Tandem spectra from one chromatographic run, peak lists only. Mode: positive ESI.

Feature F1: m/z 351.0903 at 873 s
m/e = 351.0894 322.9194 319.2208 308.8947 307.1835 282.9088 276.8682 274.9768 258.8634 220.8856 219.8708 218.8666 204.0869 191.0145 155.0640 90.9762 84.9605 84.0803
Abundance = 100.0 4.9 4.1 1.2 1.3 1.4 1.8 1.4 1.2 1.5 1.2 4.6 3.9 1.6 1.2 3.1 1.2 1.2

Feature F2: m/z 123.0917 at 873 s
m/e = 123.0935 120.9597 109.9664 108.9591 107.9445 106.9435 95.9513 95.0850 94.9434 93.9354 90.9490 83.0603 81.0703 80.0491 77.9413 76.9327 60.9383 59.9306
Abundance = 100.0 3.6 2.8 17.3 1.3 31.7 2.5 1.0 3.8 6.3 1.1 1.1 2.3 1.2 3.5 1.6 4.9 2.9

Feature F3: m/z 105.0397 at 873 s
m/e = 88.0754 79.0537 70.0650 60.0445
Abundance = 100.0 7.7 62.9 14.0

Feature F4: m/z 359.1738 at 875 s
m/e = 359.1698 345.1951 331.1758 327.2016 313.1648 293.1628 289.1678 276.1555 275.1523 271.1583 258.1462 257.1419 239.1313 149.0122 131.0010 112.9917 84.9594 56.9647
Abundance = 29.0 2.8 8.0 4.8 23.3 3.3 9.2 3.3 86.0 9.5 3.3 100.0 16.5 3.9 5.6 5.1 2.5 3.1

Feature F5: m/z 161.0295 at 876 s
m/e = 147.0411 147.0152 146.9738 137.0304 133.0249 132.9589 129.0301 128.9642 127.0344 119.0169 115.0144 114.9483 113.0186 101.0082 97.0038 96.9374 95.0084 88.0213
Abundance = 9.0 7.2 8.2 1.5 12.8 5.5 92.6 1.7 39.1 4.9 100.0 5.6 13.0 1.2 5.0 9.9 2.0 1.4

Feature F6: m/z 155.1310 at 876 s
m/e = 141.0134 140.9398 136.9544 127.0343 124.9543 123.0034 122.9747 120.9590 118.9428 113.0187 108.9895 108.9589 106.9433 99.0033 95.0082 90.9483 80.9930 60.0809
Abundance = 56.5 2.3 4.4 13.2 4.1 9.3 8.6 4.7 2.9 100.0 3.2 36.1 34.2 9.5 7.4 2.6 2.9 38.1

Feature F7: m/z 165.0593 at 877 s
m/e = 152.9694 138.0305 134.9966 134.0357 122.9580 121.0165 120.9804 120.0201 119.0188 106.9637 106.0042 104.9482 102.9703 102.0094 91.9396 87.9936 84.9597 70.9802
Abundance = 11.9 14.7 8.5 10.4 8.6 30.1 10.0 66.6 9.8 52.1 8.2 52.3 14.8 10.8 13.0 8.4 100.0 10.7

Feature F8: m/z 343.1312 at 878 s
m/e = 343.1303 329.8966 329.1997 325.2045 315.8834 311.2754 311.1898 297.8730 293.1784 240.2345 161.0294 84.9597 56.9651
Abundance = 100.0 0.8 19.5 1.7 1.4 0.7 24.8 0.9 11.0 2.1 1.6 0.8 0.5

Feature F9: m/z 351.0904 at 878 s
m/e = 351.0906 322.9085 319.2267 319.1426 282.9020 276.8713 274.9785 272.8747 220.8835 218.8670 204.0883 202.8734 191.1801 90.9767
Abundance = 100.0 6.3 7.6 2.1 1.5 2.7 2.1 1.5 2.9 6.8 6.2 1.9 1.5 4.3

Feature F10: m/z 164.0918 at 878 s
m/e = 150.9685 149.9725 137.0292 135.9561 132.9579 131.9613 119.0188 117.9456 104.9632 101.0082 99.9350 90.9474 88.9683 87.9714 86.9926 74.9526 72.9370 68.9821
Abundance = 12.6 13.6 9.9 10.1 19.3 26.3 100.0 61.8 53.4 46.8 84.7 11.5 29.7 17.1 12.0 13.2 11.2 19.5

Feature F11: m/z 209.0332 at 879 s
m/e = 181.0018 177.0106 176.9740 162.9952 162.9589 149.0106 144.9892 144.9851 144.9483 134.9974 120.9808 116.9999 116.9859 102.9700 101.9863 100.9581 98.9864 84.9595
Abundance = 3.1 6.1 1.0 24.2 4.1 2.0 6.2 6.2 1.8 2.2 3.6 1.1 2.6 14.0 1.2 4.8 4.0 100.0

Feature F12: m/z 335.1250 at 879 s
m/e = 335.1254 303.2256 303.1412 293.1638 275.1539 204.0877 195.1234 133.0861 95.0868 91.0538 90.9763 84.9594 83.0841 57.0696
Abundance = 100.0 1.9 1.5 1.7 2.6 2.4 1.1 1.6 0.9 1.0 1.2 1.0 0.9 1.3

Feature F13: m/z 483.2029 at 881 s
m/e = 483.1989 369.1344 356.1227 355.1188 343.1282 338.1124 337.1078 313.0714 299.0562 281.0455 273.0416 255.0292 216.9779 212.9840 198.9677 180.9570 162.9463 57.0708
Abundance = 44.1 6.4 2.0 29.5 1.5 6.0 100.0 1.9 14.2 26.1 1.8 4.9 5.1 2.4 28.3 29.9 14.1 1.5

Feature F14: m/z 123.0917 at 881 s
m/e = 123.0936 120.9593 118.9430 113.0188 109.9678 108.9591 107.9453 106.9434 95.9518 94.9434 93.9359 90.9488 83.0605 81.0700 77.9406 76.9330 60.9384 59.9305
Abundance = 100.0 4.5 1.3 1.2 3.3 19.3 1.6 35.7 1.6 3.9 5.4 1.3 1.3 2.7 3.9 2.3 5.1 3.1

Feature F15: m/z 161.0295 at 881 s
m/e = 147.0410 147.0153 146.9733 137.0301 133.0249 132.9590 129.0301 127.0345 119.0168 115.0145 114.9483 113.0188 105.0037 101.0083 97.0038 96.9375 95.0087 68.9823
Abundance = 9.0 7.6 7.4 1.6 12.1 5.3 97.9 40.6 4.1 100.0 5.9 13.4 1.6 1.5 4.9 11.0 2.4 1.5

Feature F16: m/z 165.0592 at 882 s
m/e = 152.9693 138.0305 134.9966 134.0356 122.9579 121.0164 120.9808 120.0200 119.0189 116.9857 106.9637 104.9482 102.9702 102.0093 91.9398 87.9934 84.9597 70.9802
Abundance = 12.3 13.5 7.1 8.6 7.2 30.3 8.2 65.1 11.6 7.9 51.8 51.5 12.8 12.9 13.7 7.3 100.0 11.7

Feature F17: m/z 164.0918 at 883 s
m/e = 150.9687 149.9721 137.0293 135.9564 132.9581 131.9613 119.0187 117.9456 104.9632 101.0082 99.9349 90.9477 88.9683 87.9715 86.9925 74.9527 72.9370 68.9821
Abundance = 12.2 14.4 10.0 12.0 19.0 25.6 100.0 61.9 56.3 45.8 80.9 10.2 29.2 17.1 12.1 10.8 12.2 19.4

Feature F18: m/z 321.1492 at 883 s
m/e = 321.1504 303.2258 275.1187 265.1322 261.1357 247.8983 247.1188 229.1129 221.0561 173.0786 146.9821 109.1016 84.9593
Abundance = 100.0 3.0 3.6 4.8 4.3 2.0 12.1 2.6 4.3 4.8 11.1 2.0 4.6

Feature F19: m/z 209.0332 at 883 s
m/e = 181.0031 177.0107 162.9958 162.9592 149.0120 144.9850 144.9485 134.9972 120.9803 116.9992 116.9856 102.9701 101.9864 100.9581 98.9864 84.9596
Abundance = 3.2 6.0 23.3 3.4 2.1 7.8 1.8 2.1 3.3 1.3 2.0 14.3 1.0 4.7 3.6 100.0

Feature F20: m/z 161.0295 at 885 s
m/e = 147.0405 147.0145 146.9741 133.0247 132.9583 129.0648 129.0302 127.0345 119.0172 115.0145 114.9489 113.0190 101.0084 97.0038 96.9376 95.0088 86.9923 68.9821
Abundance = 9.3 8.4 7.3 12.0 4.9 1.5 98.7 40.1 4.1 100.0 5.7 13.1 1.8 5.3 10.8 2.1 1.5 1.5

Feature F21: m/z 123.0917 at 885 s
m/e = 123.0936 120.9593 113.0187 111.9470 109.9664 108.9591 106.9436 95.9513 94.9437 93.9358 90.9487 83.0603 81.0698 80.0492 77.9408 76.9330 60.9384 59.9302
Abundance = 100.0 3.6 1.5 1.1 2.3 20.2 35.3 1.9 4.6 7.1 1.4 1.4 3.0 1.0 3.7 1.8 5.1 3.7

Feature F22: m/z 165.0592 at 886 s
m/e = 152.9689 138.0304 134.0355 122.9578 121.0163 120.9805 120.0199 119.0187 116.9856 106.9636 106.0039 104.9481 102.9702 102.0093 91.9397 87.9935 84.9596 70.9801
Abundance = 12.3 13.9 9.7 8.6 32.9 8.3 70.6 11.6 7.7 54.6 7.6 55.5 12.5 14.1 13.9 8.2 100.0 11.6

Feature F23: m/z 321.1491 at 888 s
m/e = 321.1518 292.8761 289.2172 275.1165 274.9622 265.1317 261.1392 247.1226 173.0790 95.0859 84.9597
Abundance = 100.0 2.8 3.0 6.9 2.9 6.0 3.8 11.3 9.6 4.4 6.1

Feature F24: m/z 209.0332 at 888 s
m/e = 181.0033 177.0069 162.9951 162.9587 149.0119 144.9841 144.9483 134.9936 131.0024 120.9803 116.9859 102.9701 101.9860 100.9581 98.9863 84.9595
Abundance = 3.6 5.4 25.3 3.6 1.5 7.9 2.5 2.2 1.0 3.1 2.7 14.2 1.0 5.0 3.7 100.0

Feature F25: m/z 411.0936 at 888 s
m/e = 411.0930 393.2621 388.2219 379.2495 376.8973 365.1327 344.1321 343.2244 343.1306 331.2248 321.1199 298.1042 218.8222 211.0735 69.0684
Abundance = 100.0 0.7 1.0 10.4 0.5 0.6 0.7 0.9 25.4 1.2 0.5 1.3 0.8 1.3 0.5

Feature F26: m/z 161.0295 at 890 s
m/e = 147.0406 147.0149 146.9735 137.0305 133.0245 132.9588 129.0300 128.9639 127.0344 119.0168 115.0144 114.9484 113.0187 101.0080 97.0036 96.9373 95.0080 68.9821
Abundance = 9.6 6.4 7.5 1.6 12.0 5.2 93.7 1.9 41.1 4.2 100.0 5.6 13.4 1.4 4.7 10.1 2.7 1.7

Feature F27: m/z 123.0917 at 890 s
m/e = 123.0931 120.9592 118.9434 113.0182 109.9663 108.9589 107.9444 106.9433 95.9516 94.9433 93.9353 90.9485 81.0693 80.0493 77.9407 76.9330 60.9382 59.9304
Abundance = 100.0 3.8 1.4 1.1 2.8 18.5 1.3 34.4 1.8 4.8 6.4 1.3 2.7 1.4 4.1 1.6 5.0 3.7

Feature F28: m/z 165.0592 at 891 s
m/e = 152.9690 138.0304 134.0356 122.9578 121.0164 120.9809 120.0200 119.0189 106.9637 106.0040 104.9482 102.9702 102.0093 91.9397 88.9905 87.9935 84.9596 70.9801
Abundance = 13.0 14.4 9.7 8.6 33.7 9.1 70.8 11.8 56.7 7.7 55.8 13.0 13.3 14.3 8.3 9.1 100.0 13.6

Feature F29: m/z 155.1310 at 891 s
m/e = 141.0135 136.9539 127.0344 124.9540 123.0036 122.9749 120.9590 118.9413 113.0188 108.9897 108.9590 106.9434 99.0033 95.0082 90.9482 90.9035 80.9923 60.0809
Abundance = 55.0 3.9 13.0 5.0 10.1 10.0 5.2 2.9 100.0 3.5 38.5 38.5 9.1 6.8 2.7 2.6 3.6 38.4

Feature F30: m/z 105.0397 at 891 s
m/e = 91.0242 88.0757 70.0649 60.0444
Abundance = 6.8 100.0 57.8 18.5

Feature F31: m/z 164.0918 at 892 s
m/e = 150.9683 149.9725 135.9565 132.9582 131.9613 119.0188 118.9425 117.9456 104.9633 101.0083 99.9350 90.9476 88.9683 87.9715 86.9928 74.9526 72.9370 68.9822
Abundance = 13.2 15.4 11.8 20.9 28.8 100.0 10.5 69.4 55.4 50.8 95.2 11.9 31.6 17.6 12.2 13.1 12.2 20.7

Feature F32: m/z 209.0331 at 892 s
m/e = 181.0036 177.0066 162.9955 162.9591 149.0112 144.9840 144.9487 134.9940 131.0019 120.9807 117.0002 116.9860 102.9701 101.9866 100.9583 98.9861 84.9596
Abundance = 3.3 6.2 24.7 3.7 2.1 8.0 2.0 2.0 1.1 3.4 1.3 2.6 14.3 1.0 4.4 3.5 100.0

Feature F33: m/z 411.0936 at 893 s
m/e = 411.0932 396.0750 388.2169 379.2439 343.2246 343.1307 331.2226 60.0813
Abundance = 100.0 1.1 1.3 0.9 0.7 12.5 4.5 0.8

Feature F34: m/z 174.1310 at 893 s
m/e = 174.1285 161.0099 160.9610 160.0140 159.1048 159.0146 145.9981 142.9492 132.9789 132.0812 131.9821 130.9826 118.0671 117.9664 116.9672 114.9645 98.9594 84.9440
Abundance = 100.0 17.7 8.5 35.0 3.4 4.5 2.9 5.1 2.7 10.7 3.8 2.5 6.6 2.7 2.6 2.9 31.3 3.3

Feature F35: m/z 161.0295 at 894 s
m/e = 147.0407 147.0150 146.9739 137.0290 133.0249 132.9591 130.9426 129.0302 128.9638 127.0346 119.0171 115.0145 114.9484 113.0188 97.0038 96.9376 95.0079 68.9824
Abundance = 8.6 6.9 8.3 1.4 12.1 5.8 1.5 97.3 1.4 41.3 3.8 100.0 5.0 13.1 5.0 9.9 3.2 1.6

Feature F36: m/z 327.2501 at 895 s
m/e = 327.2508 313.1993 310.3100 295.1562 250.9984 174.9927 98.9841 84.9595
Abundance = 100.0 1.2 19.8 0.5 0.6 2.9 10.6 0.6

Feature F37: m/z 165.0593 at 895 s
m/e = 152.9691 138.0304 134.0354 122.9577 121.0163 120.9804 120.0200 119.0188 106.9637 104.9481 103.0055 102.9702 102.0092 91.9398 88.9904 87.9936 84.9596 70.9802
Abundance = 14.1 15.0 10.4 8.9 36.4 9.5 77.1 13.6 62.9 63.6 8.4 12.0 15.6 15.2 8.2 9.4 100.0 15.1

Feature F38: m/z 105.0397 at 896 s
m/e = 88.0756 77.0088 70.0652 60.0444
Abundance = 100.0 6.4 58.4 12.5

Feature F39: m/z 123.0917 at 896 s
m/e = 123.0933 120.9590 118.9441 109.9667 108.9591 107.9448 106.9435 95.9519 95.0858 94.9433 93.9356 83.0603 81.0700 80.0497 77.9407 76.9331 60.9380 59.9304
Abundance = 100.0 4.1 1.8 3.1 20.3 1.6 35.2 2.4 1.6 4.6 6.6 1.3 2.8 1.6 3.9 1.8 5.8 4.1

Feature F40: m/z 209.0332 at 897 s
m/e = 181.0030 177.0106 162.9951 162.9590 149.0113 144.9841 144.9482 134.9973 120.9804 117.0002 116.9862 102.9700 100.9583 98.9865 84.9596
Abundance = 3.0 6.1 24.1 3.7 2.1 7.6 1.9 2.3 3.3 1.0 2.8 15.2 4.7 3.3 100.0

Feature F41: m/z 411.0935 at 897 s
m/e = 411.0931 396.0768 343.2156 343.1302 90.9773
Abundance = 100.0 1.0 0.9 10.8 0.7

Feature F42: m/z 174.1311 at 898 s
m/e = 174.1283 161.0098 160.9609 160.0139 159.1042 159.0152 157.9978 142.9491 132.9786 132.0812 131.9819 130.9815 118.0671 117.9661 116.9667 114.9641 98.9593 84.9435
Abundance = 100.0 16.4 7.9 32.3 2.7 3.9 2.1 4.9 2.3 10.3 3.7 2.3 6.4 2.4 2.3 3.1 28.9 2.8

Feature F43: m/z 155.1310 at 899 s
m/e = 141.0133 136.9535 127.0342 127.0015 124.9542 123.0035 122.9748 120.9589 118.9420 113.0187 108.9898 108.9589 106.9434 99.0032 95.0081 90.9483 80.9925 60.0809
Abundance = 54.4 5.3 14.0 3.6 5.5 9.0 12.1 6.2 3.7 100.0 4.1 42.3 41.5 9.9 6.3 3.2 2.9 43.1

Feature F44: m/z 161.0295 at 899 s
m/e = 147.0403 147.0150 146.9738 133.0248 132.9584 129.0301 128.9626 127.0345 119.0173 115.0144 114.9482 113.0186 101.0079 97.0038 96.9375 95.0079 86.9923 83.9297
Abundance = 9.0 6.5 7.4 11.9 4.8 93.9 1.8 41.6 4.4 100.0 5.1 12.8 1.4 5.4 10.4 2.3 1.3 1.3

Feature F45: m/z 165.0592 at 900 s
m/e = 152.9691 138.0304 134.0355 122.9577 121.0162 120.9803 120.0199 119.0186 106.9636 106.0041 104.9481 102.9701 102.0092 91.9397 88.9904 87.9935 84.9596 70.9801
Abundance = 15.1 16.7 12.3 9.7 39.9 11.2 82.8 12.5 64.9 8.7 65.1 12.3 16.5 16.2 8.4 9.3 100.0 14.9

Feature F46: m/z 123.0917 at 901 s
m/e = 123.0933 120.9594 118.9429 109.9659 108.9591 106.9435 96.9590 95.9504 94.9439 93.9355 90.9485 83.0600 81.0697 80.0492 77.9407 76.9328 60.9384 59.9305
Abundance = 100.0 3.4 1.6 2.9 22.2 39.9 1.0 2.0 5.0 7.8 2.0 1.2 3.0 1.0 4.2 2.0 5.5 4.0

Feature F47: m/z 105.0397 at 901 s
m/e = 88.0754 77.0085 70.0651 60.0444
Abundance = 100.0 8.8 65.6 11.9

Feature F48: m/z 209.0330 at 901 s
m/e = 181.0024 177.0101 162.9947 162.9588 149.0111 144.9843 144.9483 134.9937 120.9806 116.9993 116.9857 102.9701 100.9583 98.9865 84.9596
Abundance = 3.2 5.8 24.1 4.2 2.2 6.6 2.1 2.3 3.6 1.4 2.8 14.6 5.4 3.0 100.0

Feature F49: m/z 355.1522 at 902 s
m/e = 355.1500 342.7253 341.2122 324.3268 324.1627 323.2376 323.1599 285.0049 189.0043 155.1431 142.9384 111.1155 95.0856 91.0564 84.9594 73.0467 69.0694
Abundance = 100.0 0.7 4.6 1.3 0.9 1.2 19.4 1.2 0.8 0.8 20.6 1.2 1.0 1.5 0.9 1.2 1.7

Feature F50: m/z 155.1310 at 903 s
m/e = 141.0135 136.9538 127.0342 124.9545 123.0035 122.9749 120.9592 118.9424 113.0188 108.9870 108.9591 106.9434 99.0032 95.0082 93.9357 90.9476 80.9926 60.0809
Abundance = 57.2 5.1 11.9 6.8 9.5 12.3 6.7 3.8 100.0 4.5 43.1 46.9 9.4 6.5 3.7 3.8 3.5 47.3

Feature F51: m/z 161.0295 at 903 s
m/e = 147.0406 147.0148 146.9739 137.0289 133.0249 132.9589 129.0302 128.9636 127.0346 119.0173 115.0146 114.9485 113.0189 105.0029 97.0038 96.9376 95.0083 86.9932
Abundance = 8.7 6.7 7.2 1.3 12.7 4.2 91.5 1.4 41.3 5.1 100.0 5.0 12.4 1.3 5.2 9.8 2.8 1.3

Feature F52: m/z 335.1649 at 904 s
m/e = 321.2262 303.2335 293.1633 289.1684 276.1558 275.1527 271.1567 258.1456 257.1422 239.1312 204.0867 166.9532 109.1014 95.0853 91.0531 84.9591 81.0692 56.9649
Abundance = 1.4 1.8 3.2 13.1 1.8 86.7 10.1 1.5 100.0 13.5 2.1 7.4 1.4 2.8 1.4 1.4 1.9 1.7

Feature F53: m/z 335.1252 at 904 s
m/e = 335.1259 307.1776 293.1643 289.1679 276.1566 275.1526 271.1576 258.1448 257.1421 239.1830 239.1313 204.0865 166.9541 109.1011 95.0856 84.9595 56.9649
Abundance = 48.9 1.5 3.6 13.5 2.3 90.2 10.3 2.9 100.0 1.3 14.0 1.5 6.0 1.6 1.6 1.3 1.7

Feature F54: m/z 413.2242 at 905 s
m/e = 389.1930 385.1911 385.0832 372.1844 371.1774 367.1908 354.1732 353.1662 335.1552 317.1471 301.1411 289.2075 287.1889 271.1985 269.1743 189.0159 171.0066 56.9651
Abundance = 5.1 14.9 2.2 4.2 78.7 15.8 4.7 100.0 16.2 8.0 26.3 4.2 5.9 3.2 5.4 7.2 4.1 30.8

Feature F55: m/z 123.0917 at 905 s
m/e = 123.0933 120.9593 118.9432 113.0182 109.9663 108.9591 107.9451 106.9434 95.9512 94.9439 93.9360 90.9483 81.0694 80.0493 77.9413 76.9329 60.9381 59.9305
Abundance = 100.0 3.5 1.4 1.1 2.8 18.7 1.9 34.4 2.7 4.6 6.2 1.7 3.0 1.4 3.6 1.7 5.7 4.2

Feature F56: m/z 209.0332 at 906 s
m/e = 181.0023 177.0100 176.9737 162.9950 162.9590 149.0113 144.9844 144.9486 134.9939 120.9810 116.9859 102.9701 101.9861 100.9581 98.9859 84.9595
Abundance = 3.1 6.4 1.2 24.3 4.1 1.9 7.2 2.1 2.5 3.5 2.7 14.9 1.0 5.5 3.1 100.0

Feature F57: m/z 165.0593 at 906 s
m/e = 152.9690 138.0304 134.0354 122.9580 121.0162 120.9807 120.0199 119.0187 106.9636 106.0041 104.9481 102.9702 102.0093 91.9398 88.9902 87.9936 84.9596 70.9801
Abundance = 14.1 17.4 12.2 10.0 41.2 11.1 84.7 13.6 65.1 9.5 67.4 13.0 15.6 17.5 10.6 9.9 100.0 16.8

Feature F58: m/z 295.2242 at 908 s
m/e = 295.2257 281.9150 280.9199 268.9056 266.9117 254.8892 250.8932 248.8996 236.8778 226.8947 220.9072 208.8814 192.9102 174.9001 98.9842 90.9767 84.9595 60.0809
Abundance = 100.0 4.4 6.3 6.0 7.1 4.8 7.9 9.8 7.3 4.9 3.6 7.1 7.0 7.5 6.5 3.5 8.3 73.4

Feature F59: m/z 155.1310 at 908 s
m/e = 141.0135 136.9535 127.0342 127.0006 124.9541 123.0036 122.9747 120.9589 118.9417 113.0187 108.9900 108.9590 106.9434 99.0029 95.0081 90.9482 90.9035 60.0809
Abundance = 58.6 5.6 14.2 3.1 5.8 9.8 12.9 6.5 4.1 100.0 4.0 43.5 43.7 9.1 7.0 3.7 3.2 50.4

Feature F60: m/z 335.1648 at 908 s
m/e = 303.2240 303.1423 289.1693 276.1571 275.1519 271.1608 257.1420 239.1358 204.0881 166.9531 109.1019 95.1308 94.0656 90.9764 81.0694 60.0574 56.9648 50.0517
Abundance = 9.0 21.8 11.7 5.7 89.8 12.6 100.0 16.4 13.2 8.5 8.3 5.3 5.5 7.6 8.2 4.5 6.1 5.4

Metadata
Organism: Mus musculus
MS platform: Q Exactive HF
Material: pancreatic islets
Data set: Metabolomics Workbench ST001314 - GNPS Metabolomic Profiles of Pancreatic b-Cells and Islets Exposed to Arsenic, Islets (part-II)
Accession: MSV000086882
